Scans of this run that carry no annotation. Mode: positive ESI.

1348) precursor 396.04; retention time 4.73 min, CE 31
380.14 = 0.091
379.05 = 0.251
378.26 = 0.328
377.19 = 0.276
368.16 = 0.122
366.83 = 0.149
364.85 = 0.083
364.18 = 0.176
363.12 = 0.207
353.13 = 0.084
351.06 = 0.224
350.08 = 0.326
348.92 = 0.235
340.32 = 0.101
332.96 = 0.130
287.17 = 0.092
273.25 = 0.110
264.79 = 0.568
260.88 = 0.081
212.05 = 0.220
154.15 = 0.168
153.05 = 1.000

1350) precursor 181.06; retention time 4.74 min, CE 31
163.08 = 0.070
162.00 = 0.048
160.98 = 0.025
152.13 = 0.021
149.01 = 0.205
135.11 = 0.253
134.15 = 1.000
133.15 = 0.607
132.21 = 0.033

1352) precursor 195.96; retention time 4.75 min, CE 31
179.12 = 0.033
178.10 = 0.112
177.14 = 0.092
168.07 = 0.029
167.07 = 0.042
164.00 = 1.000
163.27 = 0.217
154.18 = 0.049
153.11 = 0.024
151.18 = 0.170
149.18 = 0.033
139.15 = 0.034
137.11 = 0.026
89.13 = 0.020

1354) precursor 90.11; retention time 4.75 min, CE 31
72.15 = 1.000
62.07 = 0.757
61.24 = 0.128
60.34 = 0.077
58.22 = 0.024

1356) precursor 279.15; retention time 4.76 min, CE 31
279.14 = 0.078
219.14 = 0.029
202.05 = 0.111
201.06 = 1.000

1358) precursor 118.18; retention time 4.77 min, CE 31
72.13 = 1.000

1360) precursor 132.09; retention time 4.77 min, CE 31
86.17 = 1.000

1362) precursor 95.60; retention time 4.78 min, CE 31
81.26 = 0.151
79.11 = 0.181
77.89 = 0.815
76.00 = 0.536
68.05 = 0.975
67.22 = 1.000
63.34 = 0.947
57.20 = 0.120

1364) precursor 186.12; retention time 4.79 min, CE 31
170.06 = 0.104
169.06 = 0.590
168.24 = 0.463
167.08 = 1.000
159.17 = 0.067
158.11 = 0.101
157.08 = 0.225
155.00 = 0.066
154.07 = 0.118
153.06 = 0.181
151.09 = 0.073
149.06 = 0.170
143.15 = 0.099
141.14 = 0.085
140.16 = 0.150
139.15 = 0.188
130.20 = 0.120
126.22 = 0.146
125.27 = 0.059
123.17 = 0.110
111.18 = 0.101
110.06 = 0.929

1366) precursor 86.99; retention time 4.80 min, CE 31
69.08 = 1.000
55.18 = 0.050

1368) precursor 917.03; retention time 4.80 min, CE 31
907.76 = 0.354
901.67 = 0.489
900.39 = 0.174
899.43 = 0.487
898.63 = 1.000
897.28 = 0.333
895.64 = 0.200
880.38 = 0.268
879.04 = 0.240
876.52 = 0.234
875.41 = 0.188
869.51 = 0.177
770.90 = 0.392
764.72 = 0.194
753.18 = 0.187
714.31 = 0.161
712.31 = 0.260
694.27 = 0.353
659.93 = 0.180
589.19 = 0.207
561.00 = 0.181
550.34 = 0.523

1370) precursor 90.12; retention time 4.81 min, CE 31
73.18 = 0.036
72.11 = 1.000
62.00 = 0.801
61.00 = 0.128
59.18 = 0.026
58.07 = 0.049

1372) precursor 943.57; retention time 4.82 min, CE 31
927.79 = 0.078
926.88 = 0.126
925.88 = 0.212
924.91 = 0.254
924.27 = 1.000
922.39 = 0.628
921.63 = 0.189
918.60 = 0.074
916.58 = 0.105
898.44 = 0.093
885.30 = 0.125
864.39 = 0.099
856.62 = 0.104
855.51 = 0.072
854.39 = 0.143
809.16 = 0.082
796.24 = 0.284
793.16 = 0.101
738.47 = 0.065
678.21 = 0.088
633.31 = 0.065
314.30 = 0.093

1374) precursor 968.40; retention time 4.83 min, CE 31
952.50 = 0.341
951.59 = 0.179
950.59 = 0.535
949.64 = 0.467
948.50 = 0.363
935.70 = 0.175
925.53 = 0.179
923.45 = 0.220
915.55 = 0.272
897.50 = 0.164
889.90 = 0.196
876.25 = 0.261
866.57 = 0.176
864.39 = 1.000
854.59 = 0.196
843.76 = 0.438
818.03 = 0.225
785.32 = 0.351
759.75 = 0.164
631.03 = 0.166
619.80 = 0.181
614.59 = 0.256

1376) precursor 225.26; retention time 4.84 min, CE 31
207.13 = 0.024
143.11 = 0.070
101.19 = 0.029
100.10 = 1.000
83.17 = 0.035

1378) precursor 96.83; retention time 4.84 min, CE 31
88.03 = 0.070
79.18 = 1.000
69.09 = 0.976
68.02 = 0.027
67.04 = 0.162
55.04 = 0.693

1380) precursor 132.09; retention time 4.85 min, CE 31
86.12 = 1.000

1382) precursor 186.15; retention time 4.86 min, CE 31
170.04 = 0.079
169.01 = 0.923
168.21 = 0.488
167.07 = 1.000
157.20 = 0.183
155.17 = 0.100
154.02 = 0.146
153.11 = 0.273
151.15 = 0.102
149.11 = 0.122
143.12 = 0.091
141.16 = 0.077
140.19 = 0.137
139.16 = 0.129
126.11 = 0.096
125.19 = 0.093
123.13 = 0.287
111.09 = 0.088
110.16 = 0.728
85.17 = 0.575
71.14 = 0.989
57.21 = 0.706

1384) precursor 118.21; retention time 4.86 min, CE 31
72.15 = 1.000

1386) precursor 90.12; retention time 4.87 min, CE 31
90.29 = 0.028
73.14 = 0.048
72.11 = 1.000
61.98 = 0.625
60.92 = 0.120
58.12 = 0.032

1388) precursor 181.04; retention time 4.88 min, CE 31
163.06 = 0.105
162.08 = 0.060
161.00 = 0.024
148.97 = 0.138
135.11 = 0.230
134.12 = 1.000
133.18 = 0.628
132.29 = 0.044

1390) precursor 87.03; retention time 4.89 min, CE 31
69.07 = 1.000
59.15 = 0.020
55.17 = 0.067

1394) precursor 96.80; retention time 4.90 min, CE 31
97.00 = 0.032
79.17 = 0.640
69.23 = 1.000
68.35 = 0.266
67.05 = 0.076
55.16 = 0.995

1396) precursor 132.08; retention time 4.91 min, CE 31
86.14 = 1.000

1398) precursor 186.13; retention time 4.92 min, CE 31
170.03 = 0.087
169.02 = 0.522
168.10 = 0.333
167.10 = 1.000
159.06 = 0.049
158.17 = 0.043
157.04 = 0.162
154.13 = 0.111
153.05 = 0.228
151.11 = 0.077
149.10 = 0.104
143.10 = 0.080
141.10 = 0.040
140.19 = 0.096
139.11 = 0.127
138.13 = 0.044
126.07 = 0.097
125.22 = 0.069
123.19 = 0.092
111.14 = 0.089
110.06 = 0.664
83.10 = 0.037

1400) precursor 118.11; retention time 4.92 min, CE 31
72.14 = 1.000

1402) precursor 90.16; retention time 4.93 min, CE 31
90.16 = 0.078
73.09 = 0.031
72.05 = 1.000
62.02 = 0.906
61.13 = 0.104
60.52 = 0.035
58.18 = 0.038

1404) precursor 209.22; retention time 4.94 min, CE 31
209.16 = 0.666
195.16 = 0.134
194.13 = 1.000

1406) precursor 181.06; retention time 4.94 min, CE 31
163.08 = 0.085
162.06 = 0.065
160.91 = 0.028
149.01 = 0.075
135.16 = 0.235
134.13 = 1.000
133.17 = 0.649
132.31 = 0.036
110.13 = 0.023

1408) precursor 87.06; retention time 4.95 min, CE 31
69.10 = 1.000
57.11 = 0.037
55.08 = 0.228

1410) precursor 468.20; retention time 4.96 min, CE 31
468.34 = 0.219
458.66 = 0.701
457.73 = 0.193
452.61 = 0.215
450.51 = 0.816
449.29 = 1.000
440.38 = 0.232
437.36 = 0.257
436.14 = 0.745
435.20 = 0.651
425.10 = 0.396
423.10 = 0.341
421.43 = 0.227
420.59 = 0.483
407.10 = 0.270
406.03 = 0.435
395.50 = 0.241
393.42 = 0.450
392.09 = 0.216
383.27 = 0.286
336.84 = 0.193
265.21 = 0.246

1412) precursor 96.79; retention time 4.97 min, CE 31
97.13 = 0.046
79.18 = 0.720
69.09 = 1.000
68.45 = 0.041
67.29 = 0.040
55.16 = 0.495
53.00 = 0.027

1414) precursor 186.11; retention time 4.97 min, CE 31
169.07 = 0.228
168.11 = 0.224
167.07 = 1.000
159.15 = 0.050
158.09 = 0.060
157.06 = 0.067
155.09 = 0.051
154.10 = 0.201
153.07 = 0.226
149.11 = 0.127
144.18 = 0.050
143.14 = 0.092
141.15 = 0.051
140.15 = 0.076
139.18 = 0.097
135.15 = 0.050
130.20 = 0.147
126.06 = 0.086
125.10 = 0.064
123.21 = 0.055
111.14 = 0.065
110.21 = 0.526

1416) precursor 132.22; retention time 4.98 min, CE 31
86.16 = 1.000

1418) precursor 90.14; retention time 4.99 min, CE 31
72.08 = 1.000
62.10 = 0.539
61.50 = 0.360
60.43 = 0.066
59.35 = 0.030
58.32 = 0.050

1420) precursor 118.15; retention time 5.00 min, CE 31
72.10 = 1.000

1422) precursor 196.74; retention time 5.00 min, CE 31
179.11 = 1.000
178.11 = 0.376
169.14 = 0.150
168.09 = 0.581
167.18 = 0.211
166.20 = 0.044
165.08 = 0.149
163.96 = 0.849
161.21 = 0.075
155.18 = 0.043
154.13 = 0.138
153.09 = 0.144
152.06 = 0.149
151.16 = 0.342
150.13 = 0.062
141.21 = 0.087
139.18 = 0.078
138.17 = 0.041
137.11 = 0.173
123.23 = 0.075
109.21 = 0.090
95.17 = 0.062

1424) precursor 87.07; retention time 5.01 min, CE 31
69.20 = 1.000
68.59 = 0.049
57.21 = 0.089
55.10 = 0.564

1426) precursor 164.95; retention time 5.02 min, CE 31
133.96 = 0.020
133.09 = 1.000
132.10 = 0.074

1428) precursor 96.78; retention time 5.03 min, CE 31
79.11 = 0.639
69.12 = 0.915
67.14 = 0.053
55.20 = 1.000

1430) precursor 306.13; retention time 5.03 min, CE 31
288.87 = 1.000
216.71 = 0.063
145.00 = 0.086

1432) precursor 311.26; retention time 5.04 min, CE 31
311.25 = 1.000
309.71 = 0.071
305.89 = 0.135
295.39 = 0.121
294.37 = 0.170
293.20 = 0.567
292.25 = 0.180
281.00 = 0.121
280.30 = 0.081
279.10 = 0.589
278.32 = 0.144
275.29 = 0.132
268.19 = 0.085
266.13 = 0.070
264.89 = 0.267
254.82 = 0.113
239.70 = 0.093
237.20 = 0.173
227.11 = 0.122
219.09 = 0.116
167.14 = 0.219
164.86 = 0.086

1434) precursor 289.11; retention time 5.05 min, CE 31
271.17 = 0.290
270.22 = 1.000
257.01 = 0.058
243.09 = 0.052
242.07 = 0.029
216.67 = 0.030
145.11 = 0.080
144.27 = 0.109
118.23 = 0.121
100.13 = 0.035

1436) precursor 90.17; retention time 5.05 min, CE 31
90.11 = 0.097
73.23 = 0.034
72.05 = 1.000
61.87 = 0.964
60.87 = 0.121
58.09 = 0.046

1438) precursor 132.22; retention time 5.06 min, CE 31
88.98 = 0.040
86.12 = 1.000

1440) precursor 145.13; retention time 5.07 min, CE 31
145.04 = 0.041
128.17 = 0.050
127.14 = 0.817
126.32 = 0.247
118.18 = 0.048
117.17 = 0.087
116.14 = 0.212
114.97 = 0.070
114.11 = 0.035
113.15 = 0.048
109.09 = 0.050
103.22 = 0.046
102.09 = 0.082
100.99 = 0.206
100.11 = 0.091
99.10 = 0.224
98.10 = 0.507
88.10 = 0.054
86.23 = 0.086
85.07 = 1.000
84.06 = 0.114
71.18 = 0.027

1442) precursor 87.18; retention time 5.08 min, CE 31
69.17 = 1.000
57.16 = 0.100
55.10 = 0.986

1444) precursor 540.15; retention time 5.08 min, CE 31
528.23 = 0.161
523.25 = 1.000
522.38 = 0.926
521.27 = 0.593
520.19 = 0.135
519.12 = 0.119
513.43 = 0.134
511.11 = 0.194
509.32 = 0.181
508.42 = 0.453
507.18 = 0.630
505.72 = 0.218
496.78 = 0.108
495.36 = 0.110
492.98 = 0.132
481.16 = 0.239
469.08 = 0.170
467.48 = 0.164
395.05 = 0.290
372.73 = 0.194
282.33 = 0.133
279.28 = 0.129

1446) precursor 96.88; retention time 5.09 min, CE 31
97.18 = 0.232
81.11 = 0.053
79.12 = 0.613
69.19 = 1.000
67.12 = 0.032
55.07 = 0.777

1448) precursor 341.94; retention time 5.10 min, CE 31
324.99 = 1.000
323.21 = 0.032
310.28 = 0.026
309.12 = 0.033
295.12 = 0.032

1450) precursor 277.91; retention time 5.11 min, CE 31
262.99 = 0.118
262.30 = 0.164
261.23 = 0.204
260.13 = 0.683
259.14 = 1.000
249.11 = 0.252
247.82 = 0.139
246.94 = 0.194
245.97 = 0.240
244.98 = 0.746
241.28 = 0.305
235.20 = 0.693
234.15 = 0.143
232.99 = 0.247
232.04 = 0.120
231.02 = 0.363
221.19 = 0.251
219.16 = 0.208
205.09 = 0.115
203.16 = 0.133
201.06 = 0.567
113.10 = 0.120

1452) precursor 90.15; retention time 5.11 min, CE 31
73.23 = 0.073
72.05 = 1.000
62.25 = 0.286
61.63 = 0.699
60.19 = 0.058
58.22 = 0.034

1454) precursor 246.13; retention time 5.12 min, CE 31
237.61 = 0.100
232.33 = 0.074
229.18 = 1.000
228.16 = 0.433
227.08 = 0.416
219.09 = 0.098
217.08 = 0.209
215.01 = 0.208
214.09 = 0.159
213.09 = 0.294
203.06 = 0.225
201.98 = 0.056
201.01 = 0.181
200.04 = 0.135
199.05 = 0.266
190.07 = 0.053
189.12 = 0.053
187.15 = 0.061
185.12 = 0.076
175.17 = 0.067
161.18 = 0.132
156.18 = 0.100

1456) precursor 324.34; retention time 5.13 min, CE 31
307.39 = 0.126
306.30 = 1.000
305.33 = 0.296
304.29 = 0.039
288.31 = 0.183
287.30 = 0.192
286.25 = 0.071
280.27 = 0.088
262.31 = 0.074
261.26 = 0.054
259.26 = 0.043
258.27 = 0.047
245.27 = 0.042
244.26 = 0.080
243.27 = 0.047
239.22 = 0.059
221.24 = 0.097
220.28 = 0.039
207.31 = 0.041
128.26 = 0.039
113.19 = 0.099
100.12 = 0.335

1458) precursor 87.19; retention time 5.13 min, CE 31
69.15 = 0.721
57.19 = 0.112
55.11 = 1.000

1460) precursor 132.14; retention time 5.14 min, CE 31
88.97 = 0.030
86.12 = 1.000

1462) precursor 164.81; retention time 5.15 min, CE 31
133.96 = 0.047
133.01 = 1.000
132.03 = 0.191
117.94 = 0.020

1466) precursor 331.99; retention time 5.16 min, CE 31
316.28 = 0.034
315.09 = 0.094
314.11 = 0.060
313.08 = 0.116
300.14 = 0.027
299.00 = 0.087
297.09 = 1.000
287.15 = 0.034
285.10 = 0.049
254.84 = 0.023
253.06 = 0.023

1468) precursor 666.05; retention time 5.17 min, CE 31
664.47 = 0.339
653.63 = 0.205
649.45 = 0.281
648.38 = 0.641
647.57 = 0.724
645.00 = 0.296
635.48 = 0.241
634.42 = 0.626
633.00 = 0.256
621.70 = 0.234
620.51 = 0.201
618.69 = 0.269
616.05 = 0.210
607.15 = 0.362
594.16 = 0.250
512.95 = 0.237
507.29 = 0.393
486.38 = 0.203
485.32 = 1.000
416.05 = 0.244
378.11 = 0.192
267.30 = 0.202

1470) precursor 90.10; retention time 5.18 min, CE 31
73.02 = 0.030
72.10 = 1.000
62.08 = 0.534
61.46 = 0.296
60.85 = 0.034

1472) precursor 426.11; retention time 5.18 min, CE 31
417.28 = 0.048
408.28 = 0.051
407.28 = 0.065
396.93 = 0.030
395.17 = 0.028
394.20 = 0.044
393.20 = 0.097
391.05 = 0.101
390.13 = 0.067
389.14 = 0.026
383.15 = 0.028
382.12 = 0.043
381.17 = 0.086
379.06 = 0.031
373.17 = 1.000
365.26 = 0.022
363.62 = 0.020
355.32 = 0.249

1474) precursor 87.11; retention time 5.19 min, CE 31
69.07 = 0.755
57.19 = 0.111
55.09 = 1.000

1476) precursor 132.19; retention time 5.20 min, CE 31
86.15 = 1.000

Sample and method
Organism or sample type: Rattus norvegicus
MS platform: Thermo Q Exactive Orbitrap
Study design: Study of cerebral metabolite pools in rat brain after acute cocaine injection and after withdrawal following repeated cocaine, compared with controls.
Material: brain tissue
Method: positive mode, reversed phase C18-PFP
Sample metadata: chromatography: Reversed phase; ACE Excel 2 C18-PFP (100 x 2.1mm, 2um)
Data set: Cocaine administration and withdrawal
Repository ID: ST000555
